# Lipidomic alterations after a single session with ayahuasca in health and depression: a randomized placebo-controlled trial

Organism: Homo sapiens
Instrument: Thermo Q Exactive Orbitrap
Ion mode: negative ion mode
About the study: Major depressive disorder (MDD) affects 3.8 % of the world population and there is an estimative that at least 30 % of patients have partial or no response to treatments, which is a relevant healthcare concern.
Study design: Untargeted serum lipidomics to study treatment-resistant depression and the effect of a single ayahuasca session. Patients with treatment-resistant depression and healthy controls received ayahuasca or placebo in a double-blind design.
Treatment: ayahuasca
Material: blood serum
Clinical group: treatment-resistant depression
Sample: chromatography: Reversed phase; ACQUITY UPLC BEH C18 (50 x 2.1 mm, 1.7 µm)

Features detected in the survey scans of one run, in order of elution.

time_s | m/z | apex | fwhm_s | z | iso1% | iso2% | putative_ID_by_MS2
195 | 169.9288 | 1.0e6 | 276 | - | - | - |
196 | 209.9690 | 5.2e5 | 208 | - | - | - |
200 | 220.9959 | 1.5e6 | 69 | 1 | 8 | - |
200 | 456.9954 | 8.1e5 | 38 | - | - | - |
204 | 254.9486 | 2.1e6 | 29 | - | - | - |
204 | 300.0095 | 5.0e5 | 90 | - | - | - |
204 | 217.0140 | 4.6e5 | 40 | - | - | - |
204 | 255.9487 | 4.5e5 | 23 | - | - | - |
204 | 201.0255 | 2.5e7 | 28 | 1 | 10 | 14 |
204 | 283.0286 | 2.3e6 | 26 | 1 | 17 | 13 |
204 | 218.9992 | 4.6e5 | 73 | - | - | - |
205 | 236.9922 | 4.2e6 | 23 | - | - | - |
205 | 270.9261 | 6.6e5 | 43 | - | - | - |
205 | 237.9924 | 6.6e5 | 23 | - | - | - |
205 | 394.9813 | 4.4e5 | 18 | 1 | 25 | 29 |
206 | 208.9346 | 2.0e6 | 207 | - | - | - |
206 | 359.0147 | 1.9e6 | 21 | 1 | 21 | 16 |
206 | 187.0098 | 9.2e5 | 29 | - | - | - |
206 | 288.9090 | 8.7e5 | 202 | - | - | - |
206 | 238.9895 | 6.5e5 | 23 | - | - | - |
206 | 216.9919 | 4.6e5 | 51 | - | - | - |
206 | 256.9459 | 4.4e5 | 18 | - | - | - |
207 | 374.9922 | 2.8e6 | 35 | - | - | - |
210 | 313.9310 | 2.5e6 | 191 | - | - | - |
212 | 210.9317 | 7.3e5 | 366 | - | - | - |
215 | 391.9082 | 8.8e5 | 140 | - | - | - |
215 | 364.8891 | 6.5e5 | 149 | - | - | - |
228 | 361.2596 | 2.1e6 | 7 | 1 | 22 | 3 | C19H37O6-
230 | 235.9535 | 1.1e6 | 205 | - | - | - |
237 | 337.2361 | 9.9e5 | 7 | 1 | 23 | - |
237 | 255.2329 | 3.0e7 | 7 | 1 | 17 | 1 |
237 | 286.9120 | 2.0e6 | 205 | - | - | - |
237 | 351.2207 | 1.0e6 | 7 | 1 | 23 | - |
240 | 355.9778 | 4.5e5 | 205 | - | - | - |
265 | 281.2486 | 3.0e7 | 7 | 1 | 20 | 2 |
265 | 377.2364 | 1.3e6 | 5 | 1 | 21 | - |
265 | 363.2517 | 1.1e6 | 6 | 1 | 19 | - |
294 | 269.2486 | 1.1e6 | 7 | 1 | 18 | - |
310 | 375.1847 | 8.9e5 | 6 | 1 | 21 | 10 |
313 | 389.2910 | 1.0e7 | 6 | 1 | 22 | 3 |
313 | 695.3121 | 1.8e6 | 6 | 1 | 44 | 13 |
313 | 365.2463 | 8.2e5 | 6 | 1 | 24 | 35 |
319 | 389.3091 | 1.9e6 | 58 | - | - | - |
326 | 124.9914 | 1.8e6 | 8 | - | - | - |
326 | 353.0138 | 9.2e5 | 7 | 1 | 24 | - |
326 | 389.0903 | 4.8e5 | 4 | - | - | - |
327 | 365.2464 | 2.6e7 | 5 | 1 | 21 | 33 |
327 | 375.2753 | 6.9e6 | 5 | 1 | 20 | 2 |
327 | 311.1687 | 1.7e6 | 7 | 1 | 17 | 10 |
327 | 317.0369 | 1.1e6 | 7 | 1 | 16 | 12 |
327 | 537.3468 | 1.0e6 | 7 | 1 | 36 | 17 |
327 | 339.2000 | 9.1e5 | 7 | 1 | 23 | - |
327 | 297.1529 | 7.1e5 | 8 | - | - | - |
327 | 585.5096 | 6.4e5 | 4 | 1 | 50 | - |
327 | 613.5413 | 6.4e5 | 4 | - | - | - |
327 | 591.2794 | 6.1e5 | 5 | 1 | 27 | 35 |
327 | 389.2911 | 2.6e8 | 5 | 1 | 23 | 4 |
327 | 441.2629 | 1.3e7 | 7 | 1 | 27 | 38 |
327 | 451.2916 | 2.8e6 | 7 | 1 | 26 | 9 |
327 | 389.4955 | 6.0e5 | 7 | 1 | 22 | - |
327 | 377.0582 | 5.7e5 | 5 | 1 | 25 | - |
328 | 470.2796 | 1.0e6 | 8 | - | - | - |
328 | 489.2478 | 8.1e5 | 9 | - | - | - |
328 | 380.0325 | 5.7e5 | 9 | 1 | 28 | - |
328 | 293.1757 | 5.4e5 | 8 | - | - | - |
330 | 519.2788 | 6.8e5 | 11 | - | - | - |
335 | 146.9659 | 1.8e7 | 116 | - | - | - |
336 | 167.9317 | 3.1e6 | 114 | - | - | - |
336 | 578.3463 | 9.0e5 | 9 | 1 | 35 | - |
344 | 121.0295 | 9.1e5 | 302 | - | - | - |
347 | 391.9082 | 5.0e5 | 115 | - | - | - |
349 | 283.2642 | 2.5e7 | 7 | 1 | 19 | 2 |
349 | 379.2520 | 1.0e6 | 7 | 1 | 22 | - |
349 | 365.2671 | 9.2e5 | 7 | 1 | 26 | - |
355 | 169.9288 | 1.0e6 | 115 | - | - | - |
379 | 403.3065 | 5.9e5 | 7 | 1 | 26 | - |
382 | 554.3462 | 5.4e5 | 11 | - | - | - |
388 | 364.8890 | 4.3e5 | 117 | - | - | - |
398 | 313.9310 | 1.5e6 | 117 | - | - | - |
417 | 235.9535 | 8.2e5 | 153 | - | - | - |
423 | 554.3461 | 4.2e6 | 11 | 1 | 28 | 6 |
423 | 119.9470 | 9.6e5 | 118 | - | - | - |
426 | 417.3221 | 6.3e6 | 7 | 1 | 24 | 5 | C23H45O6-
426 | 393.2778 | 5.6e5 | 7 | 1 | 22 | 38 |
436 | 580.3620 | 5.6e5 | 11 | 1 | 35 | - |
448 | 393.2779 | 2.0e7 | 7 | 1 | 22 | 30 |
448 | 403.3066 | 4.3e6 | 7 | 1 | 21 | 3 |
448 | 489.2477 | 1.2e6 | 10 | 1 | 25 | 35 |
448 | 420.2969 | 7.4e5 | 7 | 1 | 26 | - |
448 | 540.3213 | 5.1e5 | 10 | - | - | - |
448 | 591.2800 | 4.9e5 | 7 | 1 | 42 | 75 |
449 | 417.3223 | 1.6e8 | 7 | 1 | 26 | 4 |
449 | 441.2630 | 1.3e7 | 7 | 1 | 27 | 35 |
449 | 353.0138 | 8.2e5 | 7 | 1 | 28 | 57 |
449 | 380.0326 | 7.3e5 | 8 | 1 | 16 | 11 | C16H9F3N3O3S-
449 | 618.2989 | 6.4e5 | 7 | 1 | 38 | 24 |
449 | 112.9856 | 1.4e6 | 13 | - | - | - |
449 | 519.2789 | 1.2e6 | 10 | 1 | 38 | 11 |
457 | 146.9659 | 1.6e7 | 49 | - | - | - |
458 | 169.9288 | 8.4e5 | 30 | - | - | - |
462 | 167.9317 | 2.4e6 | 33 | - | - | - |
478 | 689.5578 | 4.8e5 | 3 | - | - | - |
483 | 546.2590 | 1.9e6 | 57 | 1 | 36 | - |
483 | 842.5920 | 7.5e5 | 47 | - | - | - |
487 | 311.2956 | 5.4e5 | 10 | 1 | 29 | - |
490 | 520.2412 | 4.5e5 | 68 | - | - | - |
492 | 844.6071 | 7.5e5 | 42 | - | - | - | PC 36:2, C44H84NO8P [M+CH3COO]-
493 | 519.2400 | 1.2e6 | 83 | - | - | - |
494 | 857.5191 | 5.1e5 | 5 | 1 | 49 | - |
495 | 521.2372 | 5.4e5 | 82 | - | - | - |
496 | 491.2435 | 7.1e5 | 77 | 1 | 43 | - |
497 | 833.5188 | 6.2e5 | 5 | 1 | 54 | - | PI 34:2, C43H79O13P [M-H]-
498 | 437.2766 | 5.9e5 | 26 | - | - | - |
500 | 470.2798 | 2.1e6 | 82 | 1 | 28 | - |
501 | 279.2330 | 5.8e5 | 48 | - | - | - |
506 | 506.2433 | 4.8e5 | 5 | 1 | 24 | - |
507 | 443.2472 | 3.1e6 | 7 | 1 | 35 | 14 |
507 | 479.2243 | 5.8e5 | 7 | 1 | 35 | 57 |
507 | 503.2135 | 4.7e5 | 6 | - | - | - |
507 | 337.2361 | 4.7e5 | 31 | - | - | - |
508 | 465.5790 | 4.4e5 | 19 | 1 | 39 | - |
511 | 146.9659 | 7.4e6 | 15 | - | - | - |
512 | 375.2937 | 5.1e5 | 38 | - | - | - |
517 | 543.2849 | 2.7e6 | 63 | - | - | - |
517 | 683.5943 | 9.8e5 | 24 | - | - | - |
517 | 483.2637 | 9.6e5 | 55 | - | - | - |
518 | 389.3094 | 1.0e7 | 61 | 1 | 23 | - |
518 | 661.5262 | 1.5e6 | 7 | - | - | - |
518 | 465.3354 | 1.2e6 | 71 | - | - | - |
518 | 365.2664 | 8.0e5 | 45 | - | - | - |
518 | 543.2296 | 7.8e5 | 41 | - | - | - |
518 | 547.3132 | 7.4e5 | 61 | - | - | - |
518 | 465.3518 | 7.2e5 | 65 | - | - | - |
518 | 854.5922 | 6.4e5 | 7 | 1 | 42 | - |
518 | 775.6132 | 5.3e5 | 3 | - | - | - |
518 | 459.3282 | 5.1e5 | 33 | - | - | - |
518 | 686.5689 | 4.8e5 | 26 | 1 | 49 | - |
520 | 146.9660 | 6.8e6 | 5 | - | - | - |
520 | 445.3537 | 4.6e6 | 6 | 1 | 28 | 6 |
521 | 835.5350 | 7.1e5 | 5 | 1 | 49 | - |
522 | 465.3419 | 1.8e6 | 70 | 1 | 26 | - |
523 | 479.3225 | 1.1e6 | 83 | 1 | 40 | - |
524 | 531.2851 | 5.0e5 | 28 | - | - | - |
524 | 465.3075 | 2.8e8 | 69 | 1 | 34 | 7 |
524 | 468.2818 | 3.6e7 | 82 | 1 | 30 | - |
524 | 441.2632 | 3.0e7 | 65 | 1 | 26 | 36 |
524 | 451.2921 | 1.6e7 | 69 | 1 | 30 | - |
524 | 405.2862 | 8.3e6 | 65 | - | - | - |
524 | 618.2989 | 5.7e6 | 9 | 1 | 42 | 15 |
524 | 112.9857 | 2.5e6 | 63 | - | - | - |
524 | 489.2474 | 1.9e6 | 72 | 1 | 34 | - |
524 | 556.3044 | 9.9e5 | 85 | - | - | - |
524 | 853.5898 | 9.0e5 | 28 | - | - | - |
524 | 496.3128 | 8.7e5 | 77 | - | - | - |
524 | 539.3251 | 7.5e5 | 36 | - | - | - |
524 | 372.3040 | 5.8e5 | 5 | - | - | - |
524 | 662.5289 | 5.7e5 | 13 | - | - | - |
525 | 591.2799 | 6.3e6 | 9 | 1 | 42 | 48 |
525 | 519.2791 | 5.0e6 | 61 | 1 | 28 | 7 |
525 | 689.5581 | 2.0e6 | 24 | 1 | 49 | - |
525 | 396.3480 | 1.8e6 | 5 | 1 | 34 | - |
525 | 669.2960 | 1.3e6 | 23 | 1 | 45 | - |
525 | 639.2645 | 8.4e5 | 7 | 1 | 40 | 55 |
525 | 602.3099 | 4.3e5 | 33 | - | - | - |
526 | 465.5753 | 5.1e5 | 25 | - | - | - |
527 | 557.3006 | 4.4e5 | 20 | 1 | 36 | - |
527 | 885.5505 | 4.7e6 | 5 | 1 | 50 | 16 |
527 | 453.2882 | 1.1e6 | 63 | - | - | - |
527 | 544.2866 | 1.0e6 | 62 | - | - | - |
528 | 465.2731 | 1.8e6 | 65 | 1 | 34 | - |
528 | 465.2799 | 1.4e6 | 46 | - | - | - |
528 | 465.2632 | 6.2e5 | 52 | - | - | - |
528 | 517.2659 | 5.6e5 | 5 | - | - | - |
528 | 580.3396 | 5.5e5 | 4 | - | - | - |
529 | 406.2891 | 2.1e6 | 67 | - | - | - |
530 | 445.2577 | 4.8e5 | 47 | - | - | - |
530 | 861.5502 | 2.0e6 | 6 | 1 | 44 | 16 | PI 36:2, C45H83O13P [M-H]-
533 | 493.3386 | 4.7e6 | 104 | - | - | - |
533 | 466.3445 | 4.5e5 | 6 | - | - | - |
536 | 603.2512 | 8.2e5 | 47 | - | - | - |
537 | 507.4779 | 5.4e5 | 27 | - | - | - |
537 | 407.2828 | 5.3e5 | 32 | - | - | - |
542 | 564.3441 | 1.3e6 | 6 | 1 | 37 | - |
542 | 469.3114 | 6.0e5 | 53 | - | - | - |
542 | 466.2824 | 5.3e5 | 25 | - | - | - |
542 | 887.5660 | 5.0e5 | 7 | - | - | - |
548 | 585.3314 | 5.7e5 | 52 | - | - | - |
549 | 615.3242 | 9.7e6 | 98 | 1 | 49 | - |
549 | 555.3030 | 2.4e6 | 97 | - | - | - |
549 | 494.3416 | 1.7e6 | 86 | - | - | - |
550 | 697.3271 | 4.6e5 | 43 | 1 | 39 | - |
551 | 601.3088 | 8.2e5 | 98 | - | - | - |
551 | 339.3267 | 4.9e5 | 25 | 1 | 32 | - |
559 | 618.3245 | 6.4e5 | 97 | - | - | - |
563 | 870.6236 | 4.9e5 | 43 | 1 | 63 | - |
564 | 509.3588 | 5.8e5 | 12 | - | - | - |
565 | 146.9659 | 6.8e6 | 44 | - | - | - |
567 | 473.3843 | 5.9e5 | 6 | 1 | 29 | - |
580 | 146.9659 | 8.0e6 | 35 | - | - | - |
587 | 141.0169 | 3.5e7 | 15 | - | - | - |
587 | 167.9317 | 9.0e5 | 79 | - | - | - |
599 | 582.3776 | 1.4e6 | 13 | - | - | - | LPC 18:0, C26H54NO7P [M+CH3COO]-
599 | 670.5745 | 1.1e6 | 10 | 1 | 47 | 11 |
600 | 667.5999 | 2.9e6 | 15 | 1 | 42 | 10 |
601 | 643.5551 | 6.7e5 | 10 | - | - | - |
603 | 583.3809 | 5.2e5 | 12 | - | - | - |
606 | 549.5254 | 5.2e5 | 26 | 1 | 44 | - |
607 | 585.3297 | 9.7e5 | 7 | 1 | 42 | 15 |
608 | 317.0369 | 1.9e6 | 39 | - | - | - |
608 | 639.2646 | 1.1e6 | 4 | 1 | 36 | 36 |
608 | 377.0581 | 8.7e5 | 40 | 1 | 26 | - |
608 | 447.3336 | 5.5e5 | 9 | 1 | 31 | - |
608 | 537.3899 | 4.5e5 | 7 | - | - | - |
609 | 507.3543 | 2.0e7 | 15 | 1 | 34 | 7 | C26H51O9-
609 | 669.2964 | 1.9e6 | 7 | 1 | 49 | 19 |
609 | 765.2873 | 6.3e5 | 27 | - | - | - |
610 | 353.0137 | 8.2e5 | 130 | - | - | - |
611 | 510.3290 | 1.7e6 | 58 | 1 | 37 | 11 |
611 | 801.2639 | 8.2e5 | 7 | 1 | 59 | 70 |
611 | 483.3099 | 1.2e6 | 33 | 1 | 41 | 46 |
612 | 318.0367 | 4.4e5 | 31 | - | - | - |
613 | 137.0275 | 5.0e5 | 48 | - | - | - |
614 | 146.9660 | 4.3e6 | 36 | - | - | - |
614 | 501.4164 | 5.5e5 | 6 | 1 | 35 | - |
616 | 367.3582 | 6.2e5 | 24 | 1 | 33 | - |
620 | 537.3041 | 4.7e5 | 6 | - | - | - |
621 | 742.2991 | 6.0e5 | 13 | - | - | - |
622 | 232.9790 | 7.5e5 | 47 | - | - | - |
622 | 311.9018 | 4.5e5 | 37 | - | - | - |
623 | 997.8294 | 8.3e5 | 6 | 1 | 63 | - |
623 | 768.3157 | 4.5e5 | 14 | - | - | - |
625 | 254.9488 | 1.8e6 | 51 | - | - | - |
625 | 941.8061 | 7.4e5 | 6 | 1 | 62 | 42 |
625 | 390.9141 | 5.8e5 | 44 | - | - | - |
625 | 802.2651 | 5.7e5 | 11 | - | - | - |
625 | 465.2800 | 5.0e5 | 44 | - | - | - |
625 | 968.8251 | 4.7e5 | 6 | 1 | 83 | - |
626 | 172.9579 | 9.2e6 | 46 | - | - | - |
626 | 965.8513 | 1.5e6 | 6 | 1 | 65 | 21 |
626 | 743.2950 | 6.1e5 | 12 | - | - | - |
626 | 336.9644 | 5.7e5 | 41 | - | - | - |
626 | 217.0138 | 4.8e5 | 3 | - | - | - |
626 | 292.8917 | 2.3e6 | 38 | - | - | - |
626 | 310.9022 | 2.1e6 | 40 | - | - | - |
626 | 525.3299 | 1.1e6 | 30 | - | - | - |
626 | 591.5726 | 9.9e5 | 9 | 1 | 43 | - |
626 | 234.9215 | 6.8e5 | 31 | - | - | - |
626 | 330.8927 | 6.7e5 | 47 | - | - | - |
627 | 232.9247 | 6.1e6 | 44 | - | - | - |
627 | 452.2949 | 2.3e6 | 41 | - | - | - |
627 | 314.9280 | 2.0e6 | 50 | - | - | - |
627 | 741.2972 | 8.6e5 | 16 | - | - | - |
627 | 434.8616 | 8.3e5 | 35 | 1 | 28 | - |
627 | 633.3272 | 7.3e5 | 16 | - | - | - |
627 | 521.2374 | 5.8e5 | 36 | - | - | - |
628 | 868.6082 | 1.3e6 | 25 | 1 | 53 | 22 |
628 | 434.9321 | 8.6e5 | 46 | - | - | - |
628 | 520.2819 | 8.1e5 | 58 | - | - | - |
628 | 210.9318 | 7.9e5 | 44 | - | - | - |
628 | 675.2914 | 6.7e5 | 19 | 1 | 58 | - |
628 | 288.9092 | 6.1e5 | 34 | - | - | - |
628 | 392.9052 | 5.8e5 | 35 | - | - | - |
628 | 360.9769 | 5.0e5 | 42 | - | - | - |
628 | 233.9243 | 1.1e6 | 35 | - | - | - |
628 | 173.9575 | 8.1e5 | 46 | - | - | - |
628 | 453.2890 | 4.9e5 | 37 | - | - | - |
629 | 451.2920 | 7.6e6 | 42 | - | - | - |
630 | 477.3257 | 3.6e6 | 31 | - | - | - |
630 | 414.8869 | 9.0e5 | 41 | - | - | - |
630 | 687.3095 | 6.0e5 | 31 | - | - | - |
630 | 187.0099 | 5.7e5 | 67 | - | - | - |
630 | 603.2518 | 5.6e5 | 19 | - | - | - |
630 | 490.8733 | 5.1e5 | 36 | - | - | - |
631 | 154.9474 | 4.6e6 | 50 | - | - | - |
631 | 657.3714 | 1.8e6 | 20 | 1 | 53 | 23 |
631 | 519.2403 | 1.4e6 | 29 | - | - | - |
631 | 615.2705 | 8.0e5 | 11 | 1 | 46 | - |
631 | 594.2790 | 5.6e5 | 22 | - | - | - |
631 | 352.9486 | 5.4e5 | 41 | - | - | - |
631 | 236.9923 | 2.7e6 | 58 | - | - | - |
631 | 591.3182 | 2.2e6 | 31 | - | - | - |
631 | 286.9121 | 1.3e6 | 39 | - | - | - |
631 | 270.9262 | 9.6e5 | 42 | - | - | - |
631 | 660.3464 | 8.5e5 | 15 | 1 | 42 | - |
631 | 155.9470 | 5.2e5 | 48 | - | - | - |
632 | 537.3471 | 1.1e8 | 31 | 1 | 42 | 13 |
632 | 540.3216 | 1.5e7 | 28 | 1 | 38 | 11 |
632 | 513.3025 | 9.8e6 | 23 | 1 | 36 | 44 |
632 | 523.3314 | 8.8e6 | 31 | 1 | 32 | - |
632 | 202.9875 | 4.6e6 | 60 | - | - | - |
632 | 127.0013 | 2.8e6 | 51 | - | - | - |
632 | 468.3085 | 1.6e6 | 45 | 1 | 17 | - |
632 | 597.3500 | 6.7e5 | 21 | - | - | - |
632 | 174.9547 | 5.8e5 | 38 | - | - | - |
632 | 561.2874 | 5.7e5 | 34 | - | - | - |
633 | 443.2596 | 6.3e6 | 42 | 1 | 26 | - |
633 | 352.9292 | 2.4e6 | 50 | - | - | - |
633 | 478.3277 | 1.2e6 | 33 | - | - | - |
633 | 366.9935 | 8.3e5 | 44 | - | - | - |
633 | 541.3480 | 6.0e5 | 24 | - | - | - |
633 | 547.3126 | 6.0e5 | 32 | - | - | - |
633 | 543.2302 | 5.9e5 | 23 | - | - | - |
633 | 389.3094 | 5.7e6 | 114 | 1 | 25 | - |
633 | 456.9956 | 1.9e6 | 92 | - | - | - |
633 | 374.8946 | 1.7e6 | 41 | - | - | - |
633 | 254.9611 | 1.6e6 | 49 | - | - | - |
633 | 396.9309 | 1.2e6 | 47 | 1 | 26 | - |
633 | 284.9907 | 1.2e6 | 48 | - | - | - |
633 | 592.3205 | 8.7e5 | 29 | - | - | - |
633 | 318.9955 | 6.5e5 | 50 | - | - | - |
633 | 381.3739 | 6.0e5 | 19 | - | - | - |
633 | 370.8688 | 5.7e5 | 34 | - | - | - |
633 | 448.9969 | 5.1e5 | 45 | - | - | - |
633 | 517.2996 | 4.6e5 | 21 | - | - | - |
634 | 673.3485 | 8.0e5 | 25 | - | - | - |
634 | 250.9816 | 6.7e5 | 42 | - | - | - |
634 | 293.8913 | 6.4e5 | 21 | - | - | - |
634 | 418.9133 | 5.8e5 | 46 | - | - | - |
634 | 238.9895 | 4.8e5 | 31 | - | - | - |
635 | 412.8955 | 9.1e5 | 43 | - | - | - |
635 | 451.4521 | 5.9e5 | 13 | - | - | - |
635 | 255.9490 | 4.5e5 | 31 | - | - | - |
636 | 237.9927 | 5.2e5 | 36 | - | - | - |
636 | 535.3860 | 5.1e5 | 19 | - | - | - |
636 | 441.2632 | 1.6e7 | 48 | 1 | 28 | - |
636 | 665.3173 | 1.9e6 | 22 | - | - | - |
636 | 723.2863 | 6.9e5 | 21 | - | - | - |
636 | 382.0127 | 6.3e5 | 105 | - | - | - |
636 | 568.3531 | 5.6e5 | 23 | - | - | - |
636 | 474.8539 | 5.5e5 | 38 | - | - | - |
636 | 276.9431 | 4.8e5 | 34 | - | - | - |
636 | 520.2421 | 4.3e5 | 39 | - | - | - |
637 | 374.9923 | 4.2e6 | 98 | 1 | 15 | - |
637 | 565.3783 | 2.4e6 | 25 | - | - | - |
637 | 691.3393 | 1.6e6 | 23 | 1 | 53 | - |
637 | 229.0381 | 5.2e5 | 124 | - | - | - |
638 | 544.2869 | 4.9e5 | 36 | - | - | - |
638 | 551.3629 | 4.8e5 | 34 | - | - | - |
638 | 675.5208 | 4.3e5 | 6 | - | - | - |
638 | 141.0170 | 6.7e7 | 76 | - | - | - |
638 | 519.2792 | 2.3e6 | 48 | - | - | - |
638 | 208.9347 | 1.9e6 | 46 | - | - | - |
638 | 220.9959 | 1.8e6 | 178 | - | - | - |
639 | 470.2801 | 1.1e6 | 40 | - | - | - |
639 | 400.9986 | 8.1e5 | 54 | - | - | - |
639 | 292.9461 | 6.8e5 | 38 | - | - | - |
639 | 216.9920 | 5.9e5 | 37 | - | - | - |
639 | 581.4347 | 5.6e5 | 6 | - | - | - |
639 | 509.3590 | 5.3e5 | 15 | - | - | - |
640 | 605.4801 | 2.2e6 | 6 | 1 | 45 | - |
640 | 741.3356 | 1.4e6 | 16 | 1 | 44 | 24 |
640 | 274.9718 | 1.3e6 | 50 | - | - | - |
640 | 629.3405 | 9.5e5 | 19 | - | - | - |
640 | 336.9098 | 6.8e5 | 43 | - | - | - |
640 | 412.9505 | 5.1e5 | 26 | - | - | - |
641 | 494.8994 | 5.1e5 | 47 | - | - | - |
641 | 666.3184 | 7.6e5 | 17 | - | - | - |
642 | 299.0062 | 1.3e7 | 144 | 1 | 9 | - |
642 | 687.3641 | 8.8e6 | 26 | 1 | 54 | 28 |
642 | 663.3198 | 3.1e6 | 26 | 1 | 58 | - |
642 | 627.3425 | 3.0e6 | 23 | 1 | 51 | - |
642 | 690.3381 | 3.0e6 | 26 | - | - | - |
642 | 483.2635 | 4.5e5 | 37 | - | - | - |
643 | 215.0051 | 2.6e6 | 59 | - | - | - |
643 | 747.3309 | 1.3e6 | 28 | 1 | 67 | 39 |
643 | 217.0392 | 1.1e6 | 71 | - | - | - |
643 | 633.6191 | 1.0e6 | 14 | 1 | 54 | - |
643 | 762.5082 | 5.1e5 | 7 | - | - | - |
643 | 763.5109 | 4.5e5 | 5 | - | - | - |
643 | 566.3805 | 9.5e5 | 28 | - | - | - |
643 | 395.3894 | 7.9e5 | 9 | 1 | 42 | - |
643 | 465.4675 | 7.2e5 | 13 | - | - | - |
643 | 611.3653 | 7.1e5 | 16 | - | - | - |
643 | 837.3268 | 5.5e5 | 18 | - | - | - |
643 | 509.3568 | 4.7e5 | 11 | - | - | - |
643 | 416.9760 | 4.5e5 | 14 | - | - | - |
644 | 223.0200 | 3.5e6 | 97 | - | - | - |
644 | 239.0597 | 9.5e5 | 32 | - | - | - |
644 | 476.9845 | 6.1e5 | 45 | - | - | - |
644 | 141.0111 | 4.9e5 | 34 | - | - | - |
645 | 381.0093 | 5.2e6 | 115 | - | - | - |
645 | 651.5209 | 9.3e5 | 5 | 1 | 45 | - |
645 | 705.6765 | 4.4e5 | 10 | - | - | - |
646 | 874.3035 | 4.8e5 | 14 | - | - | - |
646 | 818.5925 | 1.7e6 | 40 | 1 | 55 | - |
646 | 677.5360 | 1.1e6 | 4 | 1 | 50 | - |
646 | 143.0211 | 6.5e5 | 39 | - | - | - |
646 | 900.5953 | 4.8e5 | 35 | - | - | - |
647 | 838.3275 | 5.1e5 | 17 | - | - | - |
647 | 574.9655 | 4.5e5 | 47 | - | - | - |
648 | 394.9802 | 5.1e5 | 28 | - | - | - |
648 | 358.9461 | 6.7e5 | 51 | - | - | - |
648 | 217.0144 | 5.3e5 | 5 | - | - | - |
649 | 299.0809 | 1.8e6 | 121 | - | - | - |
650 | 137.0276 | 7.6e5 | 41 | - | - | - |
650 | 218.9993 | 6.5e5 | 75 | - | - | - |
651 | 463.0126 | 1.9e6 | 112 | - | - | - |
651 | 627.5209 | 9.9e5 | 5 | 1 | 32 | - |
651 | 738.5086 | 9.0e5 | 6 | - | - | - |
652 | 228.0403 | 5.8e5 | 115 | - | - | - |
